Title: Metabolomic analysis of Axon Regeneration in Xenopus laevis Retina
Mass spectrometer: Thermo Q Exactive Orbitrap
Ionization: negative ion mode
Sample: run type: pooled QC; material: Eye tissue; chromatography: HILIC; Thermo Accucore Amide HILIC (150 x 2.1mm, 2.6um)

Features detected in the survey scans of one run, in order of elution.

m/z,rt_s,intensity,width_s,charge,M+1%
197.8377,73,6.0e3,23,-,-
195.8224,73,5.3e3,14,-,-
137.9657,73,5.1e3,23,-,-
636.3689,73,4.8e3,45,-,-
172.8312,73,4.6e3,15,-,-
110.9746,76,8.8e4,13,1,12
195.8052,76,4.6e4,10,-,-
115.0025,76,4.5e4,13,-,-
328.1279,76,4.2e4,54,-,-
300.0966,76,3.5e4,40,1,14
198.0401,76,1.7e4,7,-,-
169.8342,76,1.5e4,14,-,-
332.1229,76,1.0e4,41,-,-
197.8173,76,8.7e3,20,-,-
144.9224,76,6.6e3,12,-,-
315.1158,76,4.4e3,43,-,-
170.8700,78,5.5e4,15,-,-
132.8693,78,2.1e4,21,-,-
132.8640,78,2.0e4,15,-,-
236.0045,78,1.2e4,13,-,-
316.9479,78,1.1e4,28,-,-
173.1174,78,8.2e3,41,-,-
173.0935,78,7.2e3,39,-,-
206.1125,78,4.6e3,25,-,-
234.7613,81,5.4e4,13,-,-
146.9074,81,2.7e4,18,-,-
210.8836,81,1.6e4,21,-,-
313.7363,81,1.4e4,11,-,-
127.8962,81,1.0e4,11,-,-
233.8901,81,6.4e3,37,-,-
227.7935,83,9.5e4,11,-,-
232.7636,83,8.2e4,13,-,-
255.7705,83,7.5e4,11,-,-
230.7660,83,6.8e4,13,-,-
123.9009,83,6.6e4,15,-,-
253.7725,83,6.3e4,11,-,-
248.8024,83,3.4e4,11,-,-
257.7680,83,3.4e4,11,-,-
312.7313,83,2.5e4,11,-,-
125.8981,83,1.6e4,18,-,-
236.7586,83,1.6e4,11,-,-
229.7907,83,1.6e4,11,-,-
315.7341,83,1.4e4,11,-,-
267.7481,83,1.0e4,11,-,-
267.8132,83,9.6e3,11,-,-
118.0134,83,8.4e3,11,-,-
239.9034,86,9.3e4,11,-,-
186.8970,86,9.0e4,13,-,-
245.8947,86,8.5e4,11,-,-
185.8650,86,8.0e4,18,-,-
224.9085,86,5.4e4,13,-,-
197.8892,86,5.1e4,13,-,-
240.9019,86,5.1e4,13,-,-
168.8862,86,4.1e4,13,-,-
207.9182,86,3.7e4,13,-,-
141.8671,86,3.7e4,18,-,-
213.9162,86,3.2e4,11,-,-
195.9054,86,2.7e4,13,-,-
159.8859,86,2.2e4,18,-,-
188.8940,86,2.2e4,13,-,-
235.9258,86,2.0e4,23,-,-
237.8861,86,1.7e4,11,-,-
122.8929,86,1.7e4,13,-,-
121.9120,86,1.6e4,18,-,-
199.8863,86,1.6e4,13,-,-
215.8767,86,1.5e4,13,-,-
265.8773,86,9.4e3,13,-,-
292.8964,86,8.8e3,11,-,-
247.8922,86,8.8e3,11,-,-
156.8727,86,8.8e3,13,-,-
179.8790,86,5.9e3,11,-,-
196.8924,86,5.6e3,13,-,-
309.9582,86,5.3e3,20,-,-
209.8332,89,7.4e4,12,-,-
129.9747,89,6.8e4,11,-,-
249.8487,89,6.7e4,11,-,-
251.8458,89,4.6e4,13,-,-
263.1150,89,3.0e4,24,-,-
249.0991,89,2.8e4,29,-,-
213.8826,89,2.8e4,30,-,-
220.8341,89,2.4e4,12,-,-
236.0805,89,1.9e4,24,-,-
232.8584,89,1.8e4,11,-,-
137.0081,89,1.7e4,11,-,-
197.9626,89,1.6e4,11,-,-
305.9632,89,1.5e4,18,-,-
177.8440,89,1.5e4,24,-,-
307.9607,89,1.4e4,18,-,-
175.9803,89,1.4e4,22,-,-
161.8489,89,1.3e4,12,-,-
228.8206,89,1.2e4,12,-,-
234.8555,89,1.1e4,11,-,-
176.8360,89,1.1e4,16,-,-
178.8332,89,9.8e3,15,-,-
281.1256,89,8.8e3,34,-,-
329.1312,89,6.6e3,47,-,-
223.9116,89,6.3e3,13,-,-
93.0066,91,6.6e4,12,-,-
203.7985,91,5.4e4,24,-,-
277.1306,91,3.9e4,24,-,-
172.0832,91,3.0e4,33,-,-
156.0557,91,1.9e4,12,-,-
202.8019,91,1.6e4,24,-,-
181.8366,91,6.5e3,12,-,-
289.7436,91,5.6e3,12,-,-
235.0767,91,5.4e3,20,-,-
408.1789,91,5.2e3,25,-,-
190.9965,91,3.0e3,27,-,-
518.0742,91,2.5e3,22,-,-
195.8053,94,3.3e4,14,-,-
195.8187,94,6.2e3,14,-,-
197.7327,94,5.7e3,14,-,-
112.9521,94,5.4e3,58,-,-
172.0262,94,5.2e3,29,-,-
195.7368,94,4.6e3,16,-,-
163.9847,94,3.8e3,54,-,-
199.8004,96,2.1e4,16,-,-
195.8027,96,8.4e3,16,-,-
195.7817,96,5.8e3,19,-,-
105.0181,96,4.6e3,17,-,-
359.1097,96,3.8e3,9,-,-
245.9885,96,3.4e3,42,-,-
84.9893,96,3.3e3,21,-,-
218.9870,96,2.8e3,12,-,-
135.0747,98,4.4e4,12,-,-
199.7994,98,2.1e4,16,-,-
177.0122,98,1.5e4,16,-,-
91.0111,98,1.5e4,11,-,-
160.0219,98,1.5e4,21,-,-
879.1733,98,8.5e3,18,-,-
898.3363,98,6.8e3,21,-,-
235.0772,98,6.4e3,30,-,-
199.7965,98,5.2e3,17,-,-
264.1182,98,5.0e3,27,-,-
91.0176,98,4.3e3,14,-,-
92.9735,98,3.5e3,21,-,-
197.7711,98,2.6e3,11,-,-
195.8177,101,6.7e3,16,-,-
233.1121,101,2.5e3,19,-,-
91.0122,103,9.3e3,10,-,-
195.8393,103,4.2e3,12,-,-
139.0009,104,1.0e5,58,-,-
135.0747,104,7.4e4,9,-,-
159.8685,104,6.5e4,7,-,-
378.1501,104,5.1e4,17,1,7
197.8027,104,4.7e4,18,-,-
167.8358,104,4.5e4,12,-,-
111.0188,104,4.2e4,18,-,-
119.9458,104,3.9e4,7,-,-
172.0921,104,3.8e4,7,-,-
389.1203,104,3.6e4,12,-,-
259.8161,104,3.6e4,14,-,-
158.9777,104,3.6e4,12,-,-
124.9829,104,3.5e4,22,-,-
169.8327,104,3.4e4,14,-,-
129.0546,104,3.1e4,19,-,-
197.8134,104,2.5e4,19,-,-
362.1013,104,2.3e4,15,1,15
186.8634,104,2.2e4,14,-,-
231.0707,104,2.2e4,27,-,-
195.8164,104,2.0e4,18,-,-
192.9583,104,1.8e4,7,-,-
308.1711,104,1.7e4,7,-,-
395.1402,104,1.7e4,14,-,-
175.9679,104,1.5e4,14,-,-
133.9906,104,1.4e4,12,-,-
162.9390,104,1.4e4,22,-,-
197.9626,104,1.3e4,22,-,-
171.8312,104,1.3e4,9,-,-
116.9273,104,1.2e4,9,-,-
172.1479,104,1.1e4,14,-,-
144.9224,104,1.1e4,14,-,-
199.8106,104,1.1e4,19,-,-
121.9429,104,1.1e4,9,-,-
368.1212,104,1.1e4,14,-,-
137.0345,104,1.1e4,19,-,-
182.9294,104,1.0e4,10,-,-
172.0630,104,9.5e3,12,-,-
159.8443,104,8.7e3,16,-,-
171.8298,104,7.9e3,12,-,-
194.8550,104,7.5e3,14,-,-
302.1511,104,7.3e3,9,-,-
153.8676,104,7.0e3,10,-,-
173.1075,104,6.9e3,7,-,-
253.8266,104,6.7e3,12,-,-
258.8189,104,6.7e3,19,-,-
195.8377,104,6.5e3,19,-,-
231.9432,104,5.8e3,16,-,-
115.9195,104,5.7e3,10,-,-
165.9389,104,4.8e3,14,-,-
181.0806,104,4.8e3,12,-,-
210.9456,104,4.7e3,14,-,-
250.1024,104,4.6e3,16,-,-
218.0874,104,4.6e3,24,-,-
195.7834,104,4.5e3,16,-,-
172.9403,104,4.2e3,35,-,-
195.7975,104,4.2e3,19,-,-
149.9931,104,4.2e3,14,-,-
113.0191,104,4.1e3,19,-,-
183.0363,104,4.0e3,14,-,-
117.0194,104,3.9e3,18,-,-
150.0021,104,3.9e3,12,-,-
144.0557,104,3.8e3,19,-,-
370.1183,104,3.6e3,12,-,-
440.1173,104,3.3e3,14,-,-
304.0785,104,3.3e3,12,-,-
261.8131,104,3.2e3,18,-,-
220.0975,104,2.9e3,29,-,-
216.8797,104,2.6e3,12,-,-
197.7787,106,7.1e3,18,-,-
172.0274,106,6.9e3,10,-,-
173.8280,106,3.6e3,12,-,-
157.0592,108,3.5e3,17,-,-
224.9984,108,2.7e3,21,-,-
207.8362,110,7.2e4,27,-,-
185.8650,110,5.3e4,9,-,-
91.0178,110,2.7e3,23,-,-
92.0060,113,6.9e4,10,-,-
249.8487,113,1.1e4,18,-,-
82.9706,115,9.3e4,29,-,-
222.8294,115,4.9e4,16,-,-
312.7312,118,5.9e4,13,1,15
248.8022,118,3.8e4,16,-,-
310.7333,118,3.5e4,10,-,-
594.3220,118,3.4e4,16,1,34
230.7659,118,3.4e4,16,-,-
305.9631,118,2.1e4,16,-,-
118.0134,118,1.9e4,16,-,-
257.7679,118,1.9e4,13,-,-
316.7264,118,1.6e4,10,-,-
265.1479,118,1.5e4,18,-,-
307.9606,118,1.5e4,20,-,-
236.7586,118,7.6e3,13,-,-
158.8698,118,6.6e3,16,-,-
438.2432,118,6.2e3,10,-,-
498.2797,118,6.0e3,10,-,-
215.8681,118,5.7e3,16,-,-
484.2639,118,5.7e3,10,-,-
309.9582,118,5.6e3,22,-,-
267.8131,118,5.4e3,10,-,-
269.8115,118,4.7e3,10,-,-
177.8647,118,4.4e3,23,-,-
180.8988,120,7.7e4,13,-,-
146.9376,120,7.6e4,13,-,-
189.9308,120,6.9e4,13,-,-
125.8991,120,6.6e4,13,-,-
185.8650,120,5.1e4,13,-,-
197.8892,120,4.8e4,10,-,-
170.8700,120,4.7e4,16,-,-
142.8956,120,4.7e4,20,-,-
212.8842,120,4.4e4,16,-,-
125.8979,120,4.3e4,10,-,-
207.9181,120,4.0e4,10,-,-
232.7636,120,3.6e4,16,-,-
159.8778,120,3.5e4,10,-,-
255.7705,120,3.3e4,16,-,-
186.8969,120,3.1e4,18,-,-
146.9073,120,3.1e4,10,-,-
180.9723,120,3.1e4,13,-,-
253.7725,120,3.0e4,13,-,-
172.8670,120,2.9e4,13,-,-
224.9084,120,2.5e4,7,-,-
234.7612,120,2.5e4,13,-,-
132.8690,120,2.3e4,10,-,-
138.0045,120,2.2e4,51,-,-
182.8959,120,2.2e4,16,-,-
127.8962,120,2.1e4,13,-,-
188.9324,120,2.0e4,13,-,-
229.7906,120,1.9e4,10,-,-
159.8859,120,1.7e4,18,-,-
161.8748,120,1.7e4,13,-,-
210.8835,120,1.7e4,10,-,-
239.9034,120,1.5e4,13,-,-
336.8589,120,1.5e4,10,-,-
179.9020,120,1.5e4,20,-,-
265.8772,120,1.3e4,7,-,-
148.9054,120,1.3e4,13,-,-
199.8862,120,1.3e4,10,-,-
258.9158,120,1.2e4,13,-,-
145.9407,120,1.2e4,13,-,-
126.8798,120,1.1e4,13,-,-
203.8186,120,1.0e4,13,-,-
225.8968,120,9.5e3,16,-,-
188.8939,120,9.4e3,13,-,-
212.8342,120,9.4e3,10,-,-
108.9344,120,9.3e3,23,-,-
292.8962,120,9.2e3,7,-,-
194.9236,120,9.1e3,13,-,-
248.8868,120,8.2e3,10,-,-
238.8579,120,8.2e3,18,-,-
132.8701,120,8.1e3,15,-,-
210.8668,120,8.0e3,16,-,-
100.9037,120,7.5e3,31,-,-
206.9212,120,7.5e3,18,-,-
288.0879,120,7.3e3,18,-,-
335.8619,120,7.1e3,13,-,-
163.9279,120,7.0e3,10,-,-
191.9284,120,6.8e3,16,-,-
250.8003,120,6.6e3,10,-,-
110.9326,120,6.6e3,20,-,-
107.9846,120,6.5e3,10,-,-
213.9161,120,6.5e3,13,-,-
128.8770,120,6.0e3,13,-,-
231.8289,120,5.9e3,10,-,-
183.8475,120,5.9e3,16,-,-
181.8992,120,5.7e3,20,-,-
161.8842,120,5.4e3,13,-,-
286.0891,120,5.3e3,18,-,-
154.9226,120,5.3e3,27,-,-
233.8271,120,5.2e3,10,-,-
124.9539,120,4.9e3,18,-,-
144.9422,120,4.7e3,13,-,-
174.8640,120,4.7e3,16,-,-
112.9890,120,4.3e3,36,-,-
217.8650,120,4.1e3,13,-,-
259.7654,120,3.7e3,10,-,-
224.0768,120,2.9e3,39,-,-
235.9257,123,7.2e4,13,-,-
68.9944,123,6.2e4,37,-,-
271.7435,123,4.6e4,8,-,-
172.0902,123,4.5e4,33,-,-
156.0557,123,3.6e4,22,-,-
141.8670,123,2.5e4,20,-,-
112.9822,123,2.4e4,22,-,-
258.8293,123,1.4e4,11,-,-
313.6956,123,1.3e4,13,-,-
144.8926,123,1.3e4,20,-,-
172.1083,123,7.4e3,27,-,-
112.9875,123,5.8e3,25,-,-
180.9227,123,3.2e3,20,-,-
201.8210,125,1.0e5,11,-,-
182.8097,125,6.4e4,20,-,-
220.7663,125,5.8e4,9,-,-
233.8080,125,4.7e4,11,-,-
231.8101,125,4.5e4,11,-,-
78.9175,125,3.0e4,13,-,-
112.9868,125,1.7e4,18,-,-
235.8052,125,1.2e4,11,-,-
362.9696,125,7.6e3,61,-,-
112.9966,125,6.5e3,20,-,-
130.9914,125,4.8e3,73,-,-
206.7887,128,7.1e4,13,-,-
204.7908,128,6.1e4,13,-,-
172.0831,128,5.6e4,18,-,-
208.7859,128,4.1e4,13,-,-
250.7387,128,8.7e3,10,-,-
210.7829,128,6.8e3,10,-,-
251.7865,128,5.0e3,10,-,-
252.7362,128,4.6e3,12,-,-
171.8701,128,3.8e3,20,-,-
255.8219,130,1.1e5,13,-,-
245.7521,130,9.6e4,21,-,-
126.9211,130,9.3e4,19,-,-
199.8229,130,8.8e4,20,-,-
124.9232,130,8.4e4,21,-,-
220.7663,130,7.7e4,13,-,-
285.7076,130,6.2e4,17,-,-
252.0140,130,6.1e4,21,1,14
287.7052,130,5.4e4,15,-,-
80.9155,130,5.3e4,21,-,-
158.9776,130,5.1e4,31,1,12
135.9699,130,4.6e4,30,-,-
203.8191,130,4.0e4,33,-,-
259.8161,130,3.3e4,13,-,-
226.7604,130,3.1e4,19,-,-
283.7096,130,2.5e4,24,-,-
289.7027,130,2.1e4,22,-,-
237.7647,130,1.9e4,21,-,-
301.7691,130,1.5e4,10,-,-
172.0263,130,1.3e4,10,-,-
148.9487,130,1.1e4,22,-,-
299.7714,130,1.0e4,10,-,-
128.0164,130,1.0e4,31,-,-
116.9273,130,9.7e3,22,-,-
303.7664,130,8.7e3,10,-,-
247.7492,130,7.4e3,16,-,-
256.8217,130,6.9e3,19,-,-
258.8187,130,6.4e3,22,-,-
331.6551,130,5.8e3,14,-,-
165.0183,130,5.6e3,20,-,-
253.8266,130,5.5e3,16,-,-
329.6570,130,5.2e3,12,-,-
202.1079,130,5.1e3,19,-,-
150.9458,130,5.0e3,13,-,-
248.7407,130,4.7e3,10,-,-
175.9678,130,4.7e3,19,-,-
261.8130,130,4.4e3,9,-,-
159.8443,130,4.2e3,19,-,-
194.0120,130,3.9e3,18,-,-
118.9296,130,3.5e3,42,-,-
172.0067,130,3.3e3,18,-,-
172.1155,130,2.9e3,16,-,-
518.0739,130,2.6e3,13,-,-
197.8024,133,1.4e4,31,-,-
197.8034,133,1.1e4,20,-,-
195.8054,133,9.8e3,18,-,-
260.0042,133,2.1e3,18,-,-
90.9788,137,2.3e4,26,-,-
90.9905,137,6.7e3,41,-,-
238.0927,137,2.3e3,11,-,-
